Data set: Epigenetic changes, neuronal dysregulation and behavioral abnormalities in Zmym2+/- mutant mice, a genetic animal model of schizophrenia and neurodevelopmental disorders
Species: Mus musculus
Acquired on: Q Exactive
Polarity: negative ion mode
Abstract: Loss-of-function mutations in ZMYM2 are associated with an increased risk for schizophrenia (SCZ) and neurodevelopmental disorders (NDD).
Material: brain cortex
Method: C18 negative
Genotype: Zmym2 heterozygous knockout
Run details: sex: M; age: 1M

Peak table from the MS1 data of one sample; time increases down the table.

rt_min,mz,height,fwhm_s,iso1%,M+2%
0.94,417.855,3.0e5,4,-,-
0.94,132.946,1.6e6,5,-,-
0.94,337.853,5.3e5,8,-,-
0.94,225.974,5.3e5,6,-,-
0.94,563.769,3.1e5,2,-,-
0.94,402.941,2.9e5,5,-,-
0.94,196.981,2.8e5,1,-,-
0.95,434.864,9.3e5,5,-,-
0.95,300.039,2.9e5,2,-,-
0.95,248.973,2.8e5,1,-,-
0.95,563.112,1.4e6,2,22,-
0.95,222.955,1.4e6,7,-,-
0.95,240.051,6.3e5,5,-,-
0.95,588.074,4.6e5,7,-,-
0.95,381.811,3.4e5,2,-,-
0.96,320.062,2.6e6,5,14,-
0.96,473.080,2.4e6,2,13,-
0.96,302.051,1.9e6,5,16,-
0.96,391.976,1.1e6,3,-,-
0.96,533.101,8.2e5,2,-,-
0.96,505.917,7.9e5,2,-,-
0.96,310.978,7.7e5,3,-,-
0.96,407.941,6.2e5,3,-,-
0.96,604.069,5.4e5,5,-,-
0.96,336.887,5.3e5,7,-,-
0.96,439.884,4.4e5,8,-,-
0.96,135.895,4.2e5,3,-,-
0.96,281.045,3.8e5,3,-,-
0.96,196.956,3.7e5,3,-,-
0.96,260.924,3.5e5,2,-,-
0.96,522.897,2.6e5,1,-,-
0.96,521.019,9.1e5,2,-,-
0.96,456.052,5.9e5,2,-,-
0.96,242.991,4.8e5,4,-,-
0.96,224.023,3.9e5,3,-,-
0.96,426.042,3.3e5,2,-,-
0.96,247.964,3.2e5,3,-,-
0.96,330.044,2.6e5,2,-,-
0.96,366.020,9.7e5,2,-,-
0.96,174.016,3.9e5,4,-,-
